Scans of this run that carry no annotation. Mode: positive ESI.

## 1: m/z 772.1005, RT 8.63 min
115.111 442
117.091 367
173.153 999
175.132 172
231.195 430
233.174 352
289.234 228
298.737 303
299.238 191
336.767 161
347.275 135
386.304 157
429.279 146
487.316 165

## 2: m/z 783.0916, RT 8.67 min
115.111 93
117.090 63
173.153 160
175.132 52
184.073 42
231.196 59
780.595 999
781.096 921

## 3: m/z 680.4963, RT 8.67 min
233.175 114
251.045 151
307.106 168
327.077 213
328.081 97
383.138 531
439.202 464
440.207 160
495.262 247
496.268 87
607.386 87
663.453 999
664.455 504
678.522 89

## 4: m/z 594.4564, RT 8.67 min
115.112 96
117.090 89
173.154 136
347.275 110
582.948 180
583.457 306
590.892 163
591.391 182
591.461 999
591.743 115
591.965 964
592.073 118
592.467 646
592.736 168

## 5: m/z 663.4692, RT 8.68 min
243.177 141
251.048 279
301.715 144
327.076 999
328.081 153
383.139 678
384.144 249
439.202 321
440.207 192
495.262 168
552.324 129
582.403 219
607.391 639
608.404 252

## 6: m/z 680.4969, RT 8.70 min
251.044 75
327.078 315
328.081 128
383.142 586
384.144 113
439.201 662
440.207 82
495.267 350
496.273 86
582.407 106
607.391 131
663.452 999
664.456 659
665.462 85

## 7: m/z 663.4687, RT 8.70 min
173.152 136
214.155 163
233.172 127
251.048 222
270.222 118
307.110 201
327.077 999
328.081 219
383.141 635
439.201 446
551.331 204
607.390 839
608.394 228
661.435 130

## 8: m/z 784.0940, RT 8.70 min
115.111 107
117.090 99
173.153 207
175.131 52
231.194 61
233.172 74
780.594 688
781.096 999
781.598 887
782.095 234

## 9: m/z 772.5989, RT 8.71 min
115.112 809
117.090 519
173.153 999
175.133 263
231.195 519
269.717 242
289.238 280
291.217 249
298.742 270
327.756 560
328.264 232
330.239 225
349.260 214
356.779 321

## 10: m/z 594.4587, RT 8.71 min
115.112 107
173.154 194
232.194 107
582.939 138
583.449 116
591.388 176
591.462 814
591.733 96
591.891 149
591.963 999
592.074 122
592.403 129
592.465 554
592.736 171

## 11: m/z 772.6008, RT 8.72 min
115.112 400
117.091 356
173.154 999
174.158 164
175.134 156
231.195 394
233.172 291
269.719 153
289.237 470
298.739 408
327.757 249
347.277 231
356.781 182
385.810 174

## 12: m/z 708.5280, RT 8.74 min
175.133 113
233.174 125
251.042 113
327.075 226
328.073 102
383.138 888
384.142 180
439.201 867
440.206 270
495.267 293
607.391 118
663.453 999
664.455 325
665.465 157

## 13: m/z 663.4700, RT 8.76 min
147.115 119
157.119 96
173.152 141
307.108 98
327.077 999
328.083 181
383.142 683
384.147 130
439.205 378
495.262 220
551.325 124
552.326 98
607.391 576
608.394 222

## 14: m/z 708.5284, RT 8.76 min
115.111 83
251.049 102
327.076 324
383.139 618
384.141 118
439.201 400
440.203 167
495.265 303
496.268 133
607.397 98
663.454 999
664.449 252
665.468 83
705.600 92

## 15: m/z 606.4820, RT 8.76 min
115.112 396
117.090 387
173.153 664
175.131 509
231.193 408
233.174 551
269.719 158
298.741 183
597.956 999
598.455 807
598.955 298
600.430 274
600.926 198
601.440 201

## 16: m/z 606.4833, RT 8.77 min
115.110 230
117.090 577
173.153 554
175.132 213
214.151 194
231.196 228
233.173 484
269.718 216
291.219 161
349.258 213
597.955 999
598.456 951
598.961 403
600.431 194

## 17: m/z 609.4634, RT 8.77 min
115.111 248
117.091 210
173.153 240
175.132 188
233.175 237
269.719 159
291.215 183
597.956 163
598.457 348
598.957 138
600.433 240
606.468 870
606.970 999
607.471 522

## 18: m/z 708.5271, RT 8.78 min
307.107 94
327.076 295
383.139 462
384.144 246
439.203 625
440.210 269
495.264 389
496.267 100
551.320 96
607.384 94
663.452 999
664.458 488
665.458 128
705.593 128

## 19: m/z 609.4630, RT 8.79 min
115.112 142
117.090 143
173.153 282
175.132 88
233.174 99
269.719 128
597.954 302
598.457 259
598.957 118
600.434 171
600.935 88
606.468 975
606.971 999
607.471 466

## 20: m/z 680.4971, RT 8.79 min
251.048 72
307.105 70
327.077 430
328.080 72
383.141 396
384.144 93
439.201 491
440.205 150
495.264 229
496.270 83
607.386 92
663.454 999
664.458 452
665.461 69

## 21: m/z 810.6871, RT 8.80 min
145.122 999
146.124 155
176.149 123
217.177 349
289.239 416
290.240 131
309.282 178
361.293 170
433.348 123
577.466 159
649.544 151
793.638 242
794.642 313
808.570 123

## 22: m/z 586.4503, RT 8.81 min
117.091 380
173.153 849
214.154 364
233.173 497
243.176 352
272.196 430
578.776 375
579.107 400
580.426 792
580.760 999
581.094 508
582.412 453
584.448 541
584.784 477

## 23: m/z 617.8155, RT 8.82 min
115.111 640
117.091 685
173.154 999
175.133 506
233.175 768
269.719 517
289.236 282
298.738 503
301.213 348
327.760 358
347.274 307
356.781 307
414.822 351
472.859 272

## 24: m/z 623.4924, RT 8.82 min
115.111 483
117.091 573
173.153 656
175.132 368
233.175 521
269.718 459
298.739 351
617.468 999
617.802 826
618.135 491
619.121 811
619.455 845
619.789 459
620.986 423

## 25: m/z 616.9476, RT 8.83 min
115.111 382
173.154 999
175.132 267
231.193 315
233.172 636
241.200 240
269.718 523
272.196 232
289.238 259
327.759 262
608.417 358
608.917 254
611.974 318
613.434 240

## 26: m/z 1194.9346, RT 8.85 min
99.081 390
115.112 359
117.093 640
135.100 343
173.153 999
174.155 343
175.133 328
231.195 468
247.190 343
289.238 452
348.283 328
599.462 343
1183.653 375
1191.841 359

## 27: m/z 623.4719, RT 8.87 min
117.092 171
173.153 371
233.175 370
598.455 175
617.466 467
617.799 448
618.137 369
619.121 303
619.453 311
619.789 180
620.483 677
620.985 835
621.488 564
623.473 999

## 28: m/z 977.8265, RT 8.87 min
135.118 164
265.250 128
323.257 118
339.247 436
339.290 292
604.546 156
619.523 179
620.531 179
661.537 295
662.542 290
677.534 999
678.533 538
873.115 169
939.814 120

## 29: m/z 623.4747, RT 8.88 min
115.112 217
117.090 168
173.153 392
233.175 188
617.468 295
617.802 295
618.133 274
619.451 405
619.790 184
620.120 147
620.485 914
620.984 907
621.485 396
623.473 999

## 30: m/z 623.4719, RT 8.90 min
115.112 188
117.090 226
173.153 330
233.173 230
617.469 345
617.802 447
618.135 307
619.119 337
619.454 375
619.792 181
620.483 865
620.986 661
621.486 394
623.474 999

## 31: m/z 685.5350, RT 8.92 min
157.122 383
215.163 364
233.175 318
611.429 999
611.925 495
676.994 336
677.496 485
677.838 355
681.865 318
682.844 374
682.987 420
683.172 709
683.402 327
683.500 654

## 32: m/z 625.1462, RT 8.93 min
117.091 228
173.153 352
231.194 234
233.174 344
269.718 185
617.469 437
617.803 523
618.137 406
619.122 403
619.455 366
619.790 236
620.122 185
623.144 999
623.477 971

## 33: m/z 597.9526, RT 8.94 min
115.112 255
117.091 234
173.153 781
175.132 188
231.194 442
233.173 236
243.176 141
269.720 319
272.198 135
289.237 141
298.740 163
299.241 138
327.760 252
597.956 999

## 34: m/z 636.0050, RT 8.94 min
115.113 336
117.090 368
173.152 502
231.194 373
269.724 409
283.262 233
626.976 999
627.485 445
628.479 233
629.461 316
632.592 430
633.766 243
634.135 373
634.466 409

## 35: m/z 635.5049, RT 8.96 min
115.111 251
173.154 334
231.192 208
233.171 275
269.718 195
283.262 205
626.976 999
627.476 546
627.979 354
629.454 245
629.952 218
631.766 232
632.578 331
633.425 311

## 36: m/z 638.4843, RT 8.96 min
115.111 134
117.090 76
173.152 188
175.134 84
231.193 68
233.173 67
269.717 88
626.976 170
627.478 247
629.456 104
635.490 999
635.989 954
636.493 306
636.813 60

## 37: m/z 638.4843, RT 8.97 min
115.111 119
117.090 72
173.155 171
231.193 56
233.172 63
626.976 184
627.478 228
627.977 54
629.451 71
629.957 66
635.488 999
635.991 817
636.492 440
636.816 55

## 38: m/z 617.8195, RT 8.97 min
115.111 380
117.090 370
173.154 999
175.132 509
231.194 348
233.173 425
269.718 525
270.219 228
289.237 283
291.217 267
298.739 226
299.240 285
327.760 401
356.781 346

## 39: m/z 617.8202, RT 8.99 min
115.111 429
117.090 872
173.152 999
174.156 225
175.133 320
231.194 513
233.173 409
269.719 367
272.196 354
298.740 350
299.239 225
327.760 255
347.276 193
349.257 178

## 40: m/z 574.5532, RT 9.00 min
115.077 187
115.112 196
117.091 768
173.152 715
175.132 809
186.122 228
227.200 184
231.194 311
233.174 702
255.229 314
283.264 999
284.263 213
291.218 296
557.516 225

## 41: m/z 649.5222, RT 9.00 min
173.153 768
175.132 473
267.184 389
626.972 378
637.748 326
645.797 421
645.950 799
646.126 568
646.455 736
646.955 999
647.300 452
647.450 410
647.535 326
647.783 473

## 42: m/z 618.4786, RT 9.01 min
115.111 443
117.091 585
173.153 999
175.132 322
231.195 499
233.174 689
269.721 344
289.239 288
291.215 295
298.738 370
299.241 165
321.254 176
327.760 231
385.805 200

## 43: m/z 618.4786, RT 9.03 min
115.112 357
117.091 390
173.153 999
174.156 99
175.133 294
231.194 351
233.175 395
269.720 169
272.194 102
291.217 164
298.739 151
327.759 168
407.300 167
618.470 129

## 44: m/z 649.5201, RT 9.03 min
115.112 164
117.089 128
173.154 209
231.193 142
637.435 106
640.994 244
641.490 106
645.951 702
646.130 126
646.453 999
646.565 116
646.955 447
647.457 420
647.922 108

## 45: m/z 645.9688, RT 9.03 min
115.112 733
117.090 491
173.153 574
253.215 396
637.439 592
637.937 485
638.460 674
640.991 763
641.947 586
642.448 999
642.483 686
642.822 633
642.948 692
644.146 586

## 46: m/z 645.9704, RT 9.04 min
115.112 790
117.090 345
173.153 874
231.196 366
637.442 528
637.936 539
638.806 497
640.992 706
641.490 539
641.948 680
642.450 999
642.822 371
642.952 335
644.139 899

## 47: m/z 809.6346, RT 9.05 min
115.074 255
115.112 623
117.090 368
173.154 999
175.129 421
184.073 383
231.196 473
233.171 428
283.259 360
640.939 360
682.948 263
806.557 248
806.628 263
806.667 285

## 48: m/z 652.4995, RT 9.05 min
115.111 59
117.090 45
173.153 72
626.971 49
640.989 83
641.489 44
648.426 47
648.932 139
649.434 125
649.507 907
650.007 999
650.508 520

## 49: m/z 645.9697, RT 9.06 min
115.112 580
117.090 343
173.153 916
231.194 599
637.436 645
637.942 420
638.444 313
638.797 309
641.491 427
641.950 313
642.451 999
642.953 355
643.155 320
644.145 557

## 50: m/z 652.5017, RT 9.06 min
115.111 52
173.153 99
231.198 50
627.485 42
640.990 59
641.493 103
641.990 46
648.934 127
649.431 61
649.504 859
649.932 114
650.007 999
650.507 383

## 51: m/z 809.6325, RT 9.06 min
115.112 500
117.090 352
173.154 999
175.133 575
176.133 186
184.072 162
231.199 214
233.174 281
283.266 147
640.441 495
640.945 186
801.103 181
806.156 152
807.610 195

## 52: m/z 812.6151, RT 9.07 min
115.112 130
117.090 94
173.152 191
231.193 65
289.237 58
311.218 47
640.441 58
640.945 41
801.606 52
809.066 41
809.612 797
810.116 999
810.618 596
811.112 219

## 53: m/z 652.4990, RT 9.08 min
115.112 46
173.153 103
231.195 56
626.974 41
640.994 65
648.932 182
649.434 61
649.505 884
649.937 71
650.006 999
650.507 385

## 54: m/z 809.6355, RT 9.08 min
115.111 698
117.091 693
173.154 999
175.134 269
176.130 173
185.135 178
231.195 192
232.202 183
233.173 470
369.257 255
640.444 329
640.950 520
641.447 324
802.099 283

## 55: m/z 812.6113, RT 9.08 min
108.085 42
115.110 127
117.091 100
173.153 122
174.157 58
231.196 66
291.215 59
640.443 72
640.954 68
802.103 47
809.615 864
810.115 999
810.620 483

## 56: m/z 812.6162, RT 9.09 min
115.111 115
117.090 67
173.154 165
231.196 70
233.176 63
640.947 57
809.615 929
810.117 999
810.617 649
810.899 48

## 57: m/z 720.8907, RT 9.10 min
117.089 264
447.288 289
496.328 282
505.338 261
563.373 242
640.443 999
640.948 799
641.448 489
679.462 354
715.195 380
716.519 268
716.856 376
717.518 239
718.020 242

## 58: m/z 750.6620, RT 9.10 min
227.197 663
231.200 336
233.175 319
255.232 479
256.232 302
283.261 999
284.264 244
291.217 336
321.906 252
357.780 244
423.831 244
640.441 722
640.941 487
641.445 588

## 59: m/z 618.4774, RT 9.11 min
115.111 395
117.090 471
173.153 999
174.155 166
175.132 491
231.195 499
233.174 465
234.177 112
269.719 138
289.236 196
291.216 289
349.257 217
407.300 150
618.468 98

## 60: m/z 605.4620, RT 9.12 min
115.112 445
173.152 460
231.193 460
232.186 423
233.175 642
269.717 460
289.231 416
597.948 576
598.116 933
598.453 999
598.780 518
599.771 671
601.423 503
603.795 809

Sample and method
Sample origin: Homo sapiens
Instrument: maXis
Material: skin swab
Study: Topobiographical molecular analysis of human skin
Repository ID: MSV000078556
